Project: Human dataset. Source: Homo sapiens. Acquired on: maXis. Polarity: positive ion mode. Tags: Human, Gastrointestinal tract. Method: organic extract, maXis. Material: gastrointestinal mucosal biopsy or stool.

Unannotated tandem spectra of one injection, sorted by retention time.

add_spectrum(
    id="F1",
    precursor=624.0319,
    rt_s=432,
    mzs=[393.9690, 413.9755, 415.9716, 455.9858, 475.9923, 477.9870, 540.0051, 558.0146, 622.0284, 624.0314],
    intensities=[3, 2, 2, 2, 4, 5, 14, 4, 100, 3]
)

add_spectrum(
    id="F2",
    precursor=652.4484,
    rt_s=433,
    mzs=[109.0996, 184.0722, 185.0822, 229.1421, 313.2680, 354.1909, 467.3723, 468.3725, 587.5259, 596.7547],
    intensities=[15, 100, 13, 16, 16, 12, 72, 27, 11, 11]
)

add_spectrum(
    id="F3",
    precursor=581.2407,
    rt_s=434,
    mzs=[147.1150, 184.0789, 231.0791, 301.1378, 313.1170, 393.0864, 394.0850, 525.1746, 526.1840, 581.2413],
    intensities=[33, 13, 17, 14, 16, 75, 16, 23, 15, 100]
)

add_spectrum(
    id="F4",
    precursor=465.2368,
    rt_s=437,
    mzs=[105.0672, 161.0958, 173.0068, 309.1191, 331.1302, 373.2251, 409.1735, 410.1773, 463.2996, 465.2361],
    intensities=[3, 4, 2, 8, 3, 3, 23, 3, 3, 100]
)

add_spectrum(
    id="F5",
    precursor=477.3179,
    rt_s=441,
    mzs=[133.0660, 174.0558, 175.1142, 209.0777, 219.1700, 351.1783, 352.1768, 412.1190, 438.1204, 477.3149],
    intensities=[20, 10, 14, 10, 10, 11, 11, 13, 11, 100]
)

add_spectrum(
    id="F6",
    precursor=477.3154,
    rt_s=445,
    mzs=[127.0365, 149.0715, 154.9602, 155.9764, 214.9558, 297.1757, 309.0103, 315.1872, 364.9585, 477.3177],
    intensities=[12, 12, 13, 13, 12, 13, 13, 13, 13, 100]
)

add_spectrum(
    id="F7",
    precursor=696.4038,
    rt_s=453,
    mzs=[125.0980, 171.1017, 184.0715, 212.1275, 245.1361, 314.1578, 341.3064, 511.3981, 512.3998, 513.4003],
    intensities=[9, 28, 12, 8, 9, 8, 12, 100, 30, 9]
)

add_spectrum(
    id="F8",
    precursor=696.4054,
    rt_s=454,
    mzs=[125.0962, 171.1008, 184.0722, 227.1260, 245.1379, 258.1307, 267.2668, 341.3088, 511.3978, 512.4033],
    intensities=[11, 37, 20, 12, 18, 15, 12, 11, 100, 33]
)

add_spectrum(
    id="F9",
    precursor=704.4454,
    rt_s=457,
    mzs=[124.9967, 184.0724, 185.0769, 199.0969, 223.0361, 250.8430, 342.7583, 345.1619, 460.7777, 644.0110],
    intensities=[16, 100, 11, 7, 8, 7, 7, 7, 8, 11]
)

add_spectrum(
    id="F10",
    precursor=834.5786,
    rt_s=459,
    mzs=[173.0947, 184.0725, 185.0764, 211.0280, 214.1028, 277.2132, 426.7329, 542.4883, 676.4490, 834.5851],
    intensities=[5, 100, 14, 5, 5, 5, 6, 5, 6, 11]
)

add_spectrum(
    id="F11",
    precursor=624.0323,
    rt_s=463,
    mzs=[393.9705, 455.9868, 475.9923, 477.9874, 540.0048, 558.0156, 622.0291, 624.0312],
    intensities=[3, 3, 3, 5, 13, 4, 100, 3]
)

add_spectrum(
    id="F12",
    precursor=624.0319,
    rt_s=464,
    mzs=[393.9701, 413.9758, 415.9714, 455.9861, 475.9917, 477.9890, 540.0045, 558.0140, 622.0287, 624.0314],
    intensities=[3, 2, 2, 3, 3, 5, 12, 5, 100, 3]
)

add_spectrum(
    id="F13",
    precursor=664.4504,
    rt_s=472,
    mzs=[124.9971, 133.0638, 184.0725, 185.0733, 481.3831, 482.3959, 521.4142, 622.0268, 623.0292, 662.4420],
    intensities=[6, 5, 100, 8, 17, 10, 6, 34, 8, 6]
)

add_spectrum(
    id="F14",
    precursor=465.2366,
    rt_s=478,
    mzs=[109.0863, 197.0938, 197.1245, 219.0112, 273.1049, 285.2045, 353.1083, 373.8641, 409.1715, 465.2349],
    intensities=[13, 13, 13, 13, 13, 15, 16, 15, 27, 100]
)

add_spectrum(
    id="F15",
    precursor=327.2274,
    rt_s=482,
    mzs=[113.1236, 142.1232, 165.1111, 186.2284, 201.8918, 230.8604, 235.8928, 243.8840, 267.1623, 325.2212],
    intensities=[69, 72, 100, 96, 69, 89, 99, 72, 74, 69]
)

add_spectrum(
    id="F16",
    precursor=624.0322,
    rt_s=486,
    mzs=[393.9698, 413.9754, 415.9709, 455.9859, 475.9921, 477.9888, 540.0052, 558.0142, 622.0287, 624.0305],
    intensities=[4, 2, 2, 3, 3, 6, 14, 4, 100, 3]
)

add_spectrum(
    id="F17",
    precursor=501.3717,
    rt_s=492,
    mzs=[181.0693, 203.1778, 240.7650, 311.3070, 320.7807, 367.0351, 383.9939, 412.3209, 440.3326, 501.3739],
    intensities=[9, 8, 9, 8, 8, 8, 8, 8, 8, 100]
)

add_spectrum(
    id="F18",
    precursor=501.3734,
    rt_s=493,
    mzs=[121.1033, 127.9884, 175.0459, 200.9637, 265.0709, 316.9863, 358.2045, 361.2726, 419.1623, 501.3753],
    intensities=[11, 10, 10, 10, 14, 10, 11, 10, 10, 100]
)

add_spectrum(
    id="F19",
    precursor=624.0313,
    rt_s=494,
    mzs=[331.9530, 393.9690, 413.9750, 455.9869, 475.9927, 477.9876, 540.0052, 558.0155, 622.0286, 624.0321],
    intensities=[3, 5, 3, 4, 4, 5, 16, 5, 100, 3]
)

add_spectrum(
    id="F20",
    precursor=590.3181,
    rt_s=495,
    mzs=[194.0860, 242.1273, 268.0306, 345.8345, 351.1929, 369.7058, 377.1808, 393.1510, 538.2471, 590.3164],
    intensities=[9, 9, 9, 9, 10, 9, 8, 8, 11, 100]
)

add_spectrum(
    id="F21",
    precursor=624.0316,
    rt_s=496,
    mzs=[393.9684, 413.9750, 415.9707, 455.9862, 475.9926, 477.9883, 540.0046, 558.0157, 622.0287, 624.0325],
    intensities=[3, 3, 3, 3, 3, 5, 12, 5, 100, 3]
)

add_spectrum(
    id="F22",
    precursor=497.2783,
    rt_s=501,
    mzs=[97.9921, 153.9944, 175.0223, 333.9578, 403.4732, 403.7687, 441.2145, 442.2365, 443.2115, 497.2775],
    intensities=[9, 9, 10, 9, 9, 11, 34, 15, 12, 100]
)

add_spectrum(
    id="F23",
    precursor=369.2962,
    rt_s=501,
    mzs=[131.0036, 137.9903, 145.9811, 170.9917, 187.0000, 187.0343, 276.9818, 299.1902, 308.8151, 369.2965],
    intensities=[13, 13, 12, 13, 16, 12, 14, 17, 13, 100]
)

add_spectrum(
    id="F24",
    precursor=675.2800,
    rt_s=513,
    mzs=[147.9497, 184.0734, 185.0758, 337.3062, 360.1784, 375.1950, 409.1693, 466.6847, 471.1263, 675.2789],
    intensities=[5, 42, 6, 7, 6, 5, 16, 5, 6, 100]
)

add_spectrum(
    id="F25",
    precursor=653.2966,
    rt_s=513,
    mzs=[181.0228, 283.1080, 313.1180, 337.3018, 367.1693, 369.1808, 541.1820, 597.2366, 598.2385, 653.2953],
    intensities=[35, 30, 40, 24, 31, 72, 25, 61, 22, 100]
)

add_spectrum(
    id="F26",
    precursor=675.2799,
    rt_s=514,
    mzs=[184.0725, 203.1393, 232.0338, 247.2076, 351.2552, 395.2070, 471.1326, 537.4156, 603.0355, 675.2806],
    intensities=[66, 10, 11, 10, 10, 14, 14, 12, 11, 100]
)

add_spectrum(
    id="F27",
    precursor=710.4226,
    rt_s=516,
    mzs=[125.0948, 144.9957, 157.1215, 179.1859, 184.0722, 185.0740, 185.1185, 525.4114, 526.4151, 708.4841],
    intensities=[18, 12, 11, 13, 95, 15, 24, 100, 38, 19]
)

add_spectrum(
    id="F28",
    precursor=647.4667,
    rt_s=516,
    mzs=[249.1334, 279.1794, 393.0800, 406.4973, 407.0585, 483.0988, 539.1563, 595.2161, 644.0084, 647.4675],
    intensities=[13, 13, 16, 15, 22, 16, 36, 42, 14, 100]
)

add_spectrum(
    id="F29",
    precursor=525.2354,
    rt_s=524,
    mzs=[91.0571, 166.0314, 184.0640, 313.8867, 361.1601, 385.2805, 391.1613, 394.7764, 433.2414, 525.2358],
    intensities=[9, 8, 8, 8, 11, 11, 13, 8, 9, 100]
)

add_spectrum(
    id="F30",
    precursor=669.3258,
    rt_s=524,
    mzs=[265.1615, 331.1307, 377.0889, 393.0886, 433.1530, 433.1959, 622.0212, 622.1290, 639.3181, 669.3342],
    intensities=[13, 36, 14, 15, 24, 14, 100, 14, 31, 30]
)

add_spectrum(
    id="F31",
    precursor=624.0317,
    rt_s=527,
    mzs=[331.9521, 393.9699, 413.9745, 455.9858, 475.9923, 477.9882, 540.0049, 558.0146, 622.0286, 624.0308],
    intensities=[3, 4, 2, 3, 4, 6, 14, 5, 100, 3]
)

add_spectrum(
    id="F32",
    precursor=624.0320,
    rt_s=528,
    mzs=[393.9696, 415.9706, 455.9865, 475.9919, 477.9875, 540.0049, 558.0134, 622.0283, 624.0301],
    intensities=[4, 2, 2, 3, 6, 12, 4, 100, 2]
)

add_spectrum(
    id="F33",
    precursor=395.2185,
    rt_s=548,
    mzs=[116.9822, 158.9935, 167.0335, 170.9947, 173.0096, 174.9891, 184.9843, 189.0043, 199.0238, 313.1646],
    intensities=[41, 77, 43, 64, 78, 100, 69, 94, 39, 46]
)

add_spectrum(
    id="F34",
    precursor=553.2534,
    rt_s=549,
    mzs=[116.0621, 295.1956, 296.1961, 301.2096, 313.2066, 331.2087, 419.1770, 455.1245, 478.3235, 553.2541],
    intensities=[3, 3, 3, 3, 7, 6, 10, 3, 3, 100]
)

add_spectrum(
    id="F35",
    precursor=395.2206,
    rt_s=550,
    mzs=[131.0002, 153.0191, 158.9934, 173.0113, 174.9896, 184.9845, 185.0094, 199.0037, 313.1696, 331.1752],
    intensities=[46, 55, 100, 64, 89, 80, 55, 44, 45, 42]
)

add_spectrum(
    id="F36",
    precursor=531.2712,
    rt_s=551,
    mzs=[119.0836, 120.0860, 121.0901, 124.9972, 133.0623, 157.1047, 263.1240, 279.0631, 313.8514, 529.3915],
    intensities=[100, 25, 10, 11, 41, 10, 12, 13, 11, 22]
)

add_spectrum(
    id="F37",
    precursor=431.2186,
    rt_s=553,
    mzs=[123.0403, 133.9266, 142.9778, 153.9352, 158.9963, 186.0162, 289.1069, 313.1782, 317.0995, 431.2189],
    intensities=[12, 12, 10, 12, 12, 10, 11, 12, 11, 100]
)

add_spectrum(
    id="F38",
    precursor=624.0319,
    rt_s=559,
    mzs=[393.9698, 413.9752, 415.9706, 455.9850, 475.9912, 477.9869, 540.0045, 558.0153, 622.0286, 624.0319],
    intensities=[4, 2, 2, 3, 3, 5, 14, 5, 100, 3]
)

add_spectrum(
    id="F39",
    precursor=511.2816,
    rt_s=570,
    mzs=[104.1120, 105.0653, 111.9955, 140.9930, 142.9383, 173.0216, 231.0902, 392.0797, 420.3883, 508.3438],
    intensities=[12, 10, 11, 12, 100, 11, 10, 10, 10, 12]
)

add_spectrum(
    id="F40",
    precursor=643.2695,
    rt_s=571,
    mzs=[112.9615, 115.9600, 156.9853, 195.9145, 212.9232, 213.9245, 231.9355, 236.9403, 425.2578, 643.2693],
    intensities=[8, 28, 30, 31, 8, 43, 15, 21, 10, 100]
)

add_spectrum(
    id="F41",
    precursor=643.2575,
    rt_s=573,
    mzs=[115.9576, 156.9817, 195.9099, 213.9195, 231.9298, 236.9334, 391.1398, 472.2816, 621.2814, 643.2573],
    intensities=[7, 6, 10, 7, 5, 16, 3, 3, 3, 100]
)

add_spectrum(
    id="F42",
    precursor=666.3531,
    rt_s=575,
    mzs=[184.0622, 355.2090, 431.3315, 539.9886, 565.2360, 621.2955, 622.0134, 622.2975, 623.0192, 623.3007],
    intensities=[15, 10, 10, 11, 11, 100, 95, 48, 16, 12]
)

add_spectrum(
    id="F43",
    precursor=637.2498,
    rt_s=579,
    mzs=[147.1040, 336.9943, 393.0521, 469.0766, 525.1346, 526.1373, 581.1929, 582.1949, 583.1966, 637.2499],
    intensities=[11, 40, 52, 12, 47, 10, 100, 37, 9, 38]
)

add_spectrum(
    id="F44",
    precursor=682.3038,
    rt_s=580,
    mzs=[336.9901, 393.0495, 525.1367, 526.1408, 581.1929, 582.1951, 583.2023, 637.2475, 638.2558, 639.2545],
    intensities=[15, 22, 20, 20, 65, 100, 42, 27, 66, 24]
)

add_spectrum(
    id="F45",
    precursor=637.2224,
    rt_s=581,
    mzs=[147.0968, 336.9796, 393.0345, 394.0367, 469.0547, 525.1104, 526.1129, 581.1661, 582.1679, 637.2202],
    intensities=[9, 40, 40, 6, 7, 38, 9, 100, 28, 31]
)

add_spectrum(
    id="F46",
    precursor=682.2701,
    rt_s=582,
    mzs=[393.0336, 394.0361, 525.1092, 526.1111, 581.1631, 582.1669, 583.1693, 637.2173, 638.2228, 639.2241],
    intensities=[25, 20, 21, 33, 58, 100, 51, 26, 59, 35]
)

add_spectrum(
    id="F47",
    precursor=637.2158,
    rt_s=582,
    mzs=[147.0949, 336.9755, 393.0294, 394.0322, 469.0485, 525.1036, 526.1058, 581.1596, 582.1610, 637.2128],
    intensities=[11, 47, 51, 8, 10, 52, 13, 100, 38, 35]
)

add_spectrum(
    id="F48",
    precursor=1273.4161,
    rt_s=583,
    mzs=[525.1021, 581.1575, 582.1599, 583.1606, 637.2129, 638.2150, 639.2168],
    intensities=[3, 35, 10, 2, 100, 34, 7]
)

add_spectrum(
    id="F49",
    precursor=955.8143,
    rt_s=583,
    mzs=[336.9734, 393.0289, 525.1025, 526.1057, 581.1574, 582.1599, 583.1616, 637.2120, 638.2145, 639.2175],
    intensities=[2, 5, 9, 2, 69, 18, 3, 100, 33, 8]
)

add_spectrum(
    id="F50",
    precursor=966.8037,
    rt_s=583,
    mzs=[393.0271, 525.1024, 581.1561, 582.1577, 637.2100, 638.2133, 639.2172, 659.1896, 660.1920, 661.1942],
    intensities=[6, 9, 54, 21, 100, 37, 9, 80, 31, 6]
)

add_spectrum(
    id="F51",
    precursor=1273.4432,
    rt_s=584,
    mzs=[525.1131, 581.1697, 582.1719, 583.1748, 637.2251, 638.2277, 639.2296],
    intensities=[5, 41, 12, 3, 100, 33, 7]
)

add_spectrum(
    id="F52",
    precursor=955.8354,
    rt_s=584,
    mzs=[336.9830, 393.0370, 525.1138, 526.1168, 581.1688, 582.1716, 583.1727, 637.2245, 638.2272, 639.2296],
    intensities=[3, 8, 13, 4, 70, 22, 6, 100, 38, 8]
)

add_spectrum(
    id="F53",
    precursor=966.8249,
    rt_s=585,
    mzs=[525.1130, 581.1686, 582.1702, 583.1713, 637.2236, 638.2269, 639.2299, 659.2033, 660.2072, 661.2088],
    intensities=[21, 54, 33, 6, 99, 47, 6, 100, 35, 11]
)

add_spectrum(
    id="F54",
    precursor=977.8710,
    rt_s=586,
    mzs=[341.2620, 342.2836, 346.9772, 582.3203, 637.2621, 659.2427, 660.2401, 661.2576, 677.2609, 727.2375],
    intensities=[11, 12, 13, 11, 25, 100, 46, 11, 11, 15]
)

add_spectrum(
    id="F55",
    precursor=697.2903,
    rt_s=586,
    mzs=[147.1062, 161.1216, 336.9988, 525.1460, 581.2028, 621.9974, 637.2622, 638.2639, 659.2396, 660.2408],
    intensities=[10, 5, 7, 5, 26, 5, 7, 12, 100, 24]
)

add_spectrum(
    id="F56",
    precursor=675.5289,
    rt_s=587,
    mzs=[124.9980, 184.0696, 185.0724, 337.0150, 393.0820, 526.1832, 581.2293, 637.2886, 638.2932, 656.3394],
    intensities=[5, 100, 8, 5, 8, 4, 18, 15, 7, 4]
)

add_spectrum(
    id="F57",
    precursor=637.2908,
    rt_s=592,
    mzs=[297.1151, 337.0146, 393.0764, 394.0791, 469.1058, 525.1641, 526.1650, 581.2273, 582.2317, 637.2900],
    intensities=[23, 45, 27, 26, 18, 20, 19, 100, 40, 30]
)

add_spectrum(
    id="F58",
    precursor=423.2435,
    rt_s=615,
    mzs=[158.9924, 170.9910, 173.0071, 174.9881, 181.0486, 184.9820, 185.0093, 189.0007, 198.9957, 341.1921],
    intensities=[99, 72, 100, 75, 53, 87, 100, 55, 100, 97]
)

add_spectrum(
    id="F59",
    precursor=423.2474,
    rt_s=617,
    mzs=[158.9939, 170.9932, 173.0078, 174.9890, 177.0015, 181.0509, 184.9831, 189.0030, 199.0229, 341.1916],
    intensities=[91, 100, 72, 72, 41, 54, 44, 88, 88, 56]
)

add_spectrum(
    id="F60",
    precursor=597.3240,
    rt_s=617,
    mzs=[104.0625, 141.0887, 169.0767, 184.0716, 239.1101, 250.1744, 253.1417, 306.9017, 595.3572, 597.3243],
    intensities=[6, 6, 6, 14, 6, 7, 7, 6, 11, 100]
)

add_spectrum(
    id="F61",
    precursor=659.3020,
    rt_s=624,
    mzs=[184.0985, 184.8788, 285.1972, 294.8000, 329.2343, 451.2383, 534.0045, 639.5969, 652.9370, 659.2989],
    intensities=[3, 3, 3, 3, 3, 3, 3, 3, 4, 100]
)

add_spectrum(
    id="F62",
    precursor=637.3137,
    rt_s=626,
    mzs=[147.1088, 165.0250, 241.0507, 297.1129, 337.0143, 353.1718, 526.1998, 581.2583, 621.2900, 637.3162],
    intensities=[24, 87, 29, 31, 18, 100, 23, 40, 16, 53]
)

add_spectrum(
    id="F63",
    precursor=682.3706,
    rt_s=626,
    mzs=[153.0899, 165.0312, 194.0874, 353.1806, 525.1973, 581.2584, 582.2576, 637.3137, 638.3179, 643.2681],
    intensities=[13, 30, 15, 35, 16, 21, 15, 100, 28, 44]
)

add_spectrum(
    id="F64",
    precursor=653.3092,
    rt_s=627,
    mzs=[227.0701, 281.1231, 311.1234, 353.1767, 367.1899, 447.1533, 448.1608, 597.2448, 637.3107, 653.3107],
    intensities=[6, 8, 6, 16, 8, 9, 8, 29, 16, 100]
)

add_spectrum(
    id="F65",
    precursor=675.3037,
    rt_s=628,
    mzs=[184.0687, 338.1864, 367.1904, 372.8747, 389.1725, 407.1883, 643.2601, 644.2822, 656.4972, 675.3040],
    intensities=[10, 3, 6, 3, 3, 4, 4, 4, 3, 100]
)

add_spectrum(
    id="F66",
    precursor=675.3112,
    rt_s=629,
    mzs=[142.9341, 184.0732, 338.1882, 367.1968, 377.1850, 619.2452, 643.2929, 644.2893, 664.3505, 675.3134],
    intensities=[3, 16, 4, 6, 5, 5, 13, 7, 3, 100]
)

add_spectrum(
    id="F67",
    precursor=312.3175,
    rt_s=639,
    mzs=[116.1074, 116.9828, 117.1097, 137.0531, 149.0258, 192.1683, 215.0892, 255.0559, 268.1137, 312.3184],
    intensities=[11, 9, 13, 12, 10, 10, 9, 9, 11, 100]
)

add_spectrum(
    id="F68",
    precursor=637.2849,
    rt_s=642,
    mzs=[147.1121, 239.0387, 271.1956, 393.0735, 449.1343, 450.1381, 451.1383, 581.2214, 582.2292, 637.2851],
    intensities=[6, 4, 4, 4, 39, 9, 3, 18, 7, 100]
)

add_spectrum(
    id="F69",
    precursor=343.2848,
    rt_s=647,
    mzs=[125.0017, 133.0661, 184.0727, 185.0759, 186.0787, 196.8568, 210.8838, 264.2668, 273.8480, 284.2875],
    intensities=[22, 12, 100, 16, 12, 11, 11, 93, 13, 11]
)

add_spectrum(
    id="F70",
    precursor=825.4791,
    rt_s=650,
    mzs=[104.1086, 184.0742, 201.0964, 206.0536, 305.9799, 306.9803, 307.9792, 399.0180, 648.4705, 825.4794],
    intensities=[26, 29, 10, 31, 100, 28, 13, 11, 16, 49]
)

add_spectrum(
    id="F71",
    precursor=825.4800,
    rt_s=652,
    mzs=[96.0849, 102.9046, 104.1070, 184.0729, 206.0542, 303.9866, 305.9807, 306.9790, 307.9767, 825.4873],
    intensities=[6, 6, 7, 27, 8, 7, 100, 25, 14, 18]
)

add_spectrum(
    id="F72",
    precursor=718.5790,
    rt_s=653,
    mzs=[184.0712, 264.2673, 282.2787, 300.2897, 318.3015, 319.3064, 538.5176, 539.5161, 556.5309, 557.5329],
    intensities=[100, 27, 50, 34, 22, 17, 84, 20, 40, 27]
)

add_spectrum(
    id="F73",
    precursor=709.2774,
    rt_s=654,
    mzs=[126.0038, 169.0934, 177.8077, 184.0720, 185.0760, 186.0769, 193.0959, 198.9936, 365.2371, 709.2771],
    intensities=[5, 5, 5, 100, 44, 27, 6, 5, 8, 36]
)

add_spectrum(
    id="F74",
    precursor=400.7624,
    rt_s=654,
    mzs=[115.9612, 116.9698, 117.9582, 118.9649, 131.9734, 154.9966, 184.0715, 185.0800, 233.0798, 373.9643],
    intensities=[15, 11, 22, 17, 11, 9, 100, 15, 10, 9]
)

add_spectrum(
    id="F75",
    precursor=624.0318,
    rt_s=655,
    mzs=[331.9538, 393.9683, 415.9713, 455.9851, 475.9909, 477.9883, 540.0043, 558.0151, 622.0284, 624.0319],
    intensities=[3, 4, 3, 4, 3, 6, 14, 6, 100, 3]
)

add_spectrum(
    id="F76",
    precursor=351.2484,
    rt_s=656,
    mzs=[98.9837, 124.9994, 166.0621, 184.0728, 185.0775, 230.1406, 256.2604, 264.2675, 264.3122, 265.2679],
    intensities=[4, 19, 5, 100, 9, 5, 4, 75, 4, 17]
)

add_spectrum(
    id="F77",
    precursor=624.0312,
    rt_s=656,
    mzs=[393.9686, 413.9752, 455.9863, 475.9931, 477.9875, 540.0045, 541.0060, 558.0148, 622.0285, 624.0311],
    intensities=[4, 3, 4, 4, 5, 15, 3, 6, 100, 4]
)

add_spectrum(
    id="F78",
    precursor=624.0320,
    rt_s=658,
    mzs=[393.9691, 415.9703, 455.9861, 475.9918, 477.9873, 540.0045, 541.0086, 558.0143, 622.0288, 624.0338],
    intensities=[4, 3, 3, 3, 6, 14, 2, 5, 100, 2]
)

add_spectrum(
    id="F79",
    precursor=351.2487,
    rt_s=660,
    mzs=[95.0860, 124.9986, 184.0729, 185.0774, 186.0773, 230.1381, 264.2671, 264.3279, 265.2708, 296.8167],
    intensities=[5, 27, 100, 12, 5, 6, 64, 5, 15, 5]
)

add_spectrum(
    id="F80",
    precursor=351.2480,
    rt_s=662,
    mzs=[98.9859, 121.1165, 125.0000, 174.9909, 184.0726, 185.0772, 264.2368, 264.2689, 265.2706, 351.2454],
    intensities=[8, 7, 19, 8, 100, 15, 7, 90, 22, 8]
)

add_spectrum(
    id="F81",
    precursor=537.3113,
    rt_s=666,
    mzs=[161.1363, 162.9937, 172.0047, 184.0729, 272.9348, 312.1531, 377.0603, 395.0825, 535.3104, 537.3109],
    intensities=[5, 5, 5, 6, 5, 7, 5, 6, 7, 100]
)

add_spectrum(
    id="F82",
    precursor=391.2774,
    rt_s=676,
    mzs=[116.9720, 118.9474, 129.0566, 149.0234, 157.9915, 167.0352, 187.0208, 265.9391, 279.2227, 349.2141],
    intensities=[12, 12, 10, 100, 10, 10, 10, 10, 11, 11]
)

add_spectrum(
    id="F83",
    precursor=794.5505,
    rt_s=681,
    mzs=[49.0539, 184.0722, 185.0777, 186.1302, 222.0888, 282.1092, 291.2267, 341.1209, 379.2722, 621.4348],
    intensities=[9, 100, 15, 9, 23, 18, 9, 16, 11, 9]
)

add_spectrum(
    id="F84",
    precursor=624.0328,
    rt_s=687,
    mzs=[393.9688, 413.9754, 455.9877, 475.9928, 477.9883, 540.0043, 541.0074, 558.0150, 622.0286, 624.0316],
    intensities=[3, 2, 3, 3, 5, 13, 2, 4, 100, 3]
)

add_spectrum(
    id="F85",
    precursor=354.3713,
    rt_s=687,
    mzs=[124.9997, 148.0842, 184.0716, 201.1357, 202.1604, 264.2665, 265.2744, 284.2939, 285.2970, 354.3716],
    intensities=[9, 11, 39, 8, 9, 22, 12, 54, 12, 100]
)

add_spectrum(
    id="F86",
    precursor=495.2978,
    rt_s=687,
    mzs=[115.9595, 137.1347, 190.9365, 207.1451, 226.9391, 250.0725, 299.9926, 410.1123, 411.4417, 495.2957],
    intensities=[12, 12, 12, 14, 13, 12, 12, 14, 15, 100]
)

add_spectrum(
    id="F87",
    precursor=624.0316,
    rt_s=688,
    mzs=[393.9690, 413.9765, 415.9707, 455.9873, 475.9929, 477.9879, 540.0052, 558.0154, 622.0284, 624.0322],
    intensities=[4, 3, 2, 4, 3, 5, 13, 4, 100, 3]
)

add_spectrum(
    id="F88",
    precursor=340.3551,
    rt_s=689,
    mzs=[95.0860, 123.0779, 166.1314, 184.0738, 186.1818, 187.1486, 244.1296, 283.2127, 284.2913, 340.3569],
    intensities=[14, 6, 6, 7, 7, 7, 7, 6, 11, 100]
)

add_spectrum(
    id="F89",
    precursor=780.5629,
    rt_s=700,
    mzs=[146.9856, 184.0760, 185.0804, 484.0223, 523.4866, 573.4882, 595.4738, 720.4712, 778.5384, 780.5592],
    intensities=[18, 100, 8, 6, 7, 7, 10, 7, 7, 14]
)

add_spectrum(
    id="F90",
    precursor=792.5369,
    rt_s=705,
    mzs=[109.0984, 155.0100, 171.0641, 184.0719, 213.1231, 395.3327, 493.3906, 495.4003, 605.5454, 618.4163],
    intensities=[43, 25, 23, 100, 20, 23, 33, 45, 34, 37]
)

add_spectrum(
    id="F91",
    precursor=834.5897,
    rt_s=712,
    mzs=[124.9982, 184.0741, 185.0787, 186.0776, 283.0169, 337.2733, 576.3705, 647.4538, 676.4542, 834.5975],
    intensities=[10, 100, 13, 6, 16, 7, 14, 7, 7, 7]
)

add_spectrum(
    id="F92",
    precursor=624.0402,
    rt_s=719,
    mzs=[393.9743, 413.9793, 455.9898, 475.9978, 477.9927, 540.0096, 541.0120, 558.0200, 622.0344, 624.0369],
    intensities=[4, 2, 3, 3, 5, 11, 2, 4, 100, 3]
)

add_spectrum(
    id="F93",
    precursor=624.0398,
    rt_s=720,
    mzs=[393.9741, 413.9812, 415.9749, 455.9922, 475.9983, 477.9929, 540.0122, 558.0220, 622.0359, 624.0403],
    intensities=[5, 3, 3, 3, 4, 6, 14, 4, 100, 3]
)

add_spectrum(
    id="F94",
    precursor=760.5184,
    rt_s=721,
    mzs=[184.0749, 263.2384, 313.2744, 314.2853, 324.2505, 326.2682, 337.2820, 350.2657, 575.5063, 576.5162],
    intensities=[80, 12, 18, 13, 14, 11, 15, 14, 100, 26]
)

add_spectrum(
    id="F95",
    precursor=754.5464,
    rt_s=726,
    mzs=[146.9852, 184.0751, 385.2800, 549.4899, 550.5063, 571.4794, 610.5315, 695.4726, 696.4801, 754.5492],
    intensities=[78, 100, 21, 47, 26, 50, 25, 60, 28, 44]
)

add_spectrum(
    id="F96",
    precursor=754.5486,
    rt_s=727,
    mzs=[146.9839, 159.1193, 184.0765, 549.4945, 570.5320, 571.4797, 572.4839, 695.4768, 696.4698, 754.5522],
    intensities=[100, 16, 74, 24, 15, 39, 28, 37, 31, 49]
)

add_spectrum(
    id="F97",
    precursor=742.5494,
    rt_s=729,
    mzs=[123.1180, 184.0761, 263.2406, 308.2955, 337.2802, 339.2894, 601.5276, 601.6184, 602.5314, 603.5335],
    intensities=[6, 23, 10, 7, 7, 7, 100, 6, 35, 11]
)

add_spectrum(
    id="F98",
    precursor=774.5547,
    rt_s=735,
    mzs=[131.0841, 184.0773, 305.2818, 337.2776, 339.2874, 385.2796, 386.2830, 387.2835, 390.2845, 508.3339],
    intensities=[13, 33, 11, 21, 12, 100, 40, 15, 24, 13]
)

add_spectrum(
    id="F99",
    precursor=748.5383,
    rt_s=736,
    mzs=[164.0098, 364.2667, 385.2781, 386.2825, 387.2969, 563.5100, 606.5039, 703.4784, 704.4831, 746.5159],
    intensities=[80, 72, 100, 52, 61, 68, 54, 66, 56, 65]
)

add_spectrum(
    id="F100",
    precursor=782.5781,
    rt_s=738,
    mzs=[146.9837, 184.0754, 185.0797, 575.5108, 597.4904, 598.4977, 721.4892, 722.4904, 780.5598, 782.5775],
    intensities=[21, 100, 11, 6, 18, 4, 12, 6, 10, 11]
)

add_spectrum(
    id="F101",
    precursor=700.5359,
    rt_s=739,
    mzs=[184.0768, 263.2385, 266.2850, 279.2721, 337.2789, 338.2819, 339.2846, 364.2672, 559.5178, 563.5146],
    intensities=[33, 10, 13, 17, 100, 21, 9, 22, 9, 14]
)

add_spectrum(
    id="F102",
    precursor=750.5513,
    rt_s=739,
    mzs=[119.0858, 120.9692, 135.1184, 266.2849, 279.2716, 364.2661, 385.2789, 387.2947, 388.2995, 609.5332],
    intensities=[9, 8, 6, 7, 10, 17, 9, 100, 30, 8]
)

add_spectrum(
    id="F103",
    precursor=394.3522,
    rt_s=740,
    mzs=[106.0664, 134.0983, 135.1008, 149.0254, 183.0225, 282.2285, 322.2579, 323.2661, 324.2689, 394.3525],
    intensities=[1, 20, 3, 1, 1, 1, 2, 4, 1, 100]
)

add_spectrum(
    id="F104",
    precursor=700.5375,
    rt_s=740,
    mzs=[184.0756, 266.2893, 279.2710, 306.2804, 311.2657, 337.2788, 338.2818, 364.2668, 365.2680, 559.5128],
    intensities=[7, 6, 9, 5, 8, 100, 23, 19, 5, 8]
)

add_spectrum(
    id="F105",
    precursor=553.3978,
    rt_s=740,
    mzs=[207.9652, 263.2018, 312.1759, 313.1847, 314.1905, 315.1834, 337.1608, 428.0806, 551.3708, 553.3951],
    intensities=[3, 6, 7, 100, 11, 6, 5, 3, 5, 49]
)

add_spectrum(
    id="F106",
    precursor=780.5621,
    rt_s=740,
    mzs=[146.9837, 184.0756, 575.5119, 576.5127, 597.4953, 597.5754, 598.4962, 721.4868, 722.4945, 780.5605],
    intensities=[40, 100, 17, 8, 33, 5, 11, 23, 10, 26]
)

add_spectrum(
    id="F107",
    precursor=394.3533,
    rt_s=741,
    mzs=[106.0662, 133.0916, 134.0983, 135.1023, 174.9946, 282.2258, 322.2572, 323.2650, 324.2675, 394.3530],
    intensities=[1, 1, 16, 2, 1, 1, 3, 4, 1, 100]
)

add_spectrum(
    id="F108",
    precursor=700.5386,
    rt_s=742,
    mzs=[184.0744, 263.2402, 266.2897, 279.2723, 306.2845, 337.2791, 338.2812, 364.2661, 559.5172, 560.5190],
    intensities=[7, 8, 8, 14, 5, 100, 29, 18, 9, 6]
)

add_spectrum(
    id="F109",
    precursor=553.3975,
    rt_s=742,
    mzs=[137.0719, 162.1059, 263.2080, 264.2739, 282.2834, 300.2933, 313.1848, 314.1880, 376.2157, 553.3984],
    intensities=[5, 4, 5, 4, 6, 9, 100, 27, 4, 37]
)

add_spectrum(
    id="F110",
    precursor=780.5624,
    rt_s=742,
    mzs=[146.9849, 147.9868, 184.0759, 575.5088, 576.5194, 597.4941, 598.4964, 721.4892, 722.4893, 780.5605],
    intensities=[46, 8, 100, 24, 13, 55, 18, 28, 14, 48]
)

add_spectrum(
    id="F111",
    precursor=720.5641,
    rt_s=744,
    mzs=[164.0128, 184.0761, 185.0767, 279.2716, 361.2817, 364.2717, 439.2256, 559.5161, 576.5143, 679.4786],
    intensities=[16, 100, 10, 9, 21, 6, 6, 7, 5, 13]
)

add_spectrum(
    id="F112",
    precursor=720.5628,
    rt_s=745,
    mzs=[120.9672, 164.0130, 184.0757, 184.1212, 185.0792, 266.2850, 361.2776, 583.5236, 679.4715, 720.5649],
    intensities=[6, 14, 100, 6, 9, 6, 20, 7, 7, 11]
)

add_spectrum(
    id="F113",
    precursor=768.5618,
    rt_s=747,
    mzs=[146.9834, 184.0748, 265.2547, 341.3081, 478.3365, 625.5278, 627.5378, 628.5448, 629.5552, 631.5095],
    intensities=[22, 100, 28, 15, 17, 19, 65, 54, 30, 19]
)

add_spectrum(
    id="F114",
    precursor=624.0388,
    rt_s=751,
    mzs=[393.9731, 415.9743, 455.9903, 475.9964, 477.9929, 540.0097, 558.0189, 622.0341, 624.0375],
    intensities=[4, 2, 2, 3, 5, 13, 5, 100, 3]
)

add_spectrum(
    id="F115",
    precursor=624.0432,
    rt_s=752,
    mzs=[331.9587, 393.9762, 413.9825, 455.9942, 476.0005, 477.9955, 540.0138, 558.0237, 622.0394, 624.0439],
    intensities=[3, 4, 2, 3, 4, 6, 13, 6, 100, 3]
)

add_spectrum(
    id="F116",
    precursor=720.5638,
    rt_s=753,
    mzs=[121.1055, 184.0760, 239.2388, 265.2571, 454.2979, 577.5248, 578.5273, 579.5315, 717.5796, 720.5580],
    intensities=[7, 100, 6, 10, 6, 31, 15, 6, 7, 7]
)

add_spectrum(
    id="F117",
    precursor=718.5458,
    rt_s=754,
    mzs=[109.1027, 124.9991, 184.0763, 185.0772, 247.2466, 308.2958, 313.2783, 577.5272, 578.5298, 579.5305],
    intensities=[8, 6, 100, 6, 8, 9, 5, 80, 39, 19]
)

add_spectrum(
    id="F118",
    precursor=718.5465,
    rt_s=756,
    mzs=[111.1183, 135.1186, 184.0750, 239.2378, 265.2583, 308.2951, 339.2935, 577.5258, 578.5276, 579.5308],
    intensities=[5, 6, 49, 9, 7, 11, 10, 100, 60, 12]
)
